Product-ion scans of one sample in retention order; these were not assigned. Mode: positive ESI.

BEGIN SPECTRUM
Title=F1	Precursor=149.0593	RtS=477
149.0592 (100) 105.0311 (28)
121.0963 (15) 91.0561 (14)
106.0336 (14) 129.9482 (2)
END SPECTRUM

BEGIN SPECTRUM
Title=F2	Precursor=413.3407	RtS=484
413.3431 (100) 395.3664 (86)
135.1132 (42) 121.1014 (34)
149.1274 (29) 173.1362 (29)
235.2419 (28) 275.2710 (27)
411.3672 (25) 276.2761 (25)
97.0649 (22) 225.1565 (22)
410.9344 (21) 97.0995 (21)
217.2039 (21) 402.7866 (21)
144.0706 (20) 167.1339 (20)
378.3415 (20) 145.1022 (20)
179.8895 (20) 159.1179 (20)
231.1740 (19) 191.1467 (19)
131.0846 (19) 163.1491 (19)
197.1461 (18) 177.1344 (18)
END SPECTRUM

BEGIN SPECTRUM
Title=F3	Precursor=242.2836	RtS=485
242.2841 (100) 209.1182 (22)
207.1394 (20) 200.1187 (19)
143.1010 (17) 106.9509 (16)
133.0992 (15) 165.2119 (14)
129.0911 (13) 181.0538 (13)
89.0660 (13) 185.0748 (13)
125.0553 (12) 145.1008 (11)
203.1022 (11) 107.0722 (4)
231.9605 (2)
END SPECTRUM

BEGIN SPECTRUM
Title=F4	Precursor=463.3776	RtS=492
463.3767 (100) 399.3557 (46)
428.3600 (39) 287.1933 (36)
381.3483 (36) 233.1484 (34)
409.3425 (34) 341.3189 (34)
423.3240 (34) 443.3563 (33)
427.3562 (32) 135.1150 (31)
209.1159 (29) 446.3901 (27)
96.0532 (26) 208.1387 (25)
391.3461 (24) 445.3714 (24)
179.1114 (23) 215.1797 (21)
177.1613 (20) 256.2214 (20)
86.0561 (20) 231.1705 (20)
270.3156 (20) 315.2710 (20)
417.3660 (20) 123.1174 (20)
END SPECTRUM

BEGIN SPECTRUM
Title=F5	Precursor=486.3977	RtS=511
486.3942 (100) 211.1356 (63)
233.1170 (42) 99.0425 (35)
193.1250 (34) 307.2671 (33)
226.1418 (29) 107.0845 (26)
161.1311 (26) 109.1049 (20)
442.4041 (19) 195.1396 (19)
428.8071 (19) 469.3935 (19)
206.1876 (19) 420.3486 (19)
102.1037 (18) 109.0619 (18)
308.0392 (18) 149.1311 (18)
378.3124 (17) 90.9387 (17)
123.1140 (17) 164.1098 (17)
254.1829 (17) 311.3100 (17)
111.0812 (17) 194.1245 (17)
END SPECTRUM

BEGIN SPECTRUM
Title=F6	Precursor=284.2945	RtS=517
284.2939 (100) 176.1570 (6)
192.0293 (6) 84.0777 (5)
203.1441 (5) 212.1730 (5)
205.8105 (5) 248.1367 (5)
247.1294 (5) 259.9320 (4)
133.1035 (4) 251.1425 (4)
185.1122 (4) 228.7345 (4)
196.9669 (4) 221.1262 (4)
265.1791 (4) 90.9783 (4)
163.1431 (4) 267.1510 (4)
91.0542 (4) 210.1250 (4)
268.1429 (4) 145.0980 (3)
191.1790 (3) 261.8939 (3)
266.2712 (3) 208.7929 (2)
END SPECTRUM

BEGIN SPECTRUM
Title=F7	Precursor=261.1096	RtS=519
261.1108 (100) 122.9806 (10)
114.0612 (9) 200.9852 (8)
244.1260 (7) 199.1463 (6)
93.9335 (6) 145.9902 (6)
167.1103 (5) 252.2401 (4)
243.1548 (4) 258.9970 (3)
216.1294 (3) 253.0079 (3)
164.8157 (1) 117.1519 (1)
165.0403 (1)
END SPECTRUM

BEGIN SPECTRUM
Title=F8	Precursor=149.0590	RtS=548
149.0606 (100) 105.0331 (28)
80.9448 (18) 133.0806 (15)
126.9652 (14) 147.0828 (10)
121.0308 (9) 124.9683 (9)
END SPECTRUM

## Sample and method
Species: Homo sapiens
MS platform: maXis
Preparation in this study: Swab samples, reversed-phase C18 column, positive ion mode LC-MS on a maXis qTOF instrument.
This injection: material: swab, nose; method: C18 column, positive mode, maXis
Data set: Surferbiome Morocco
Repository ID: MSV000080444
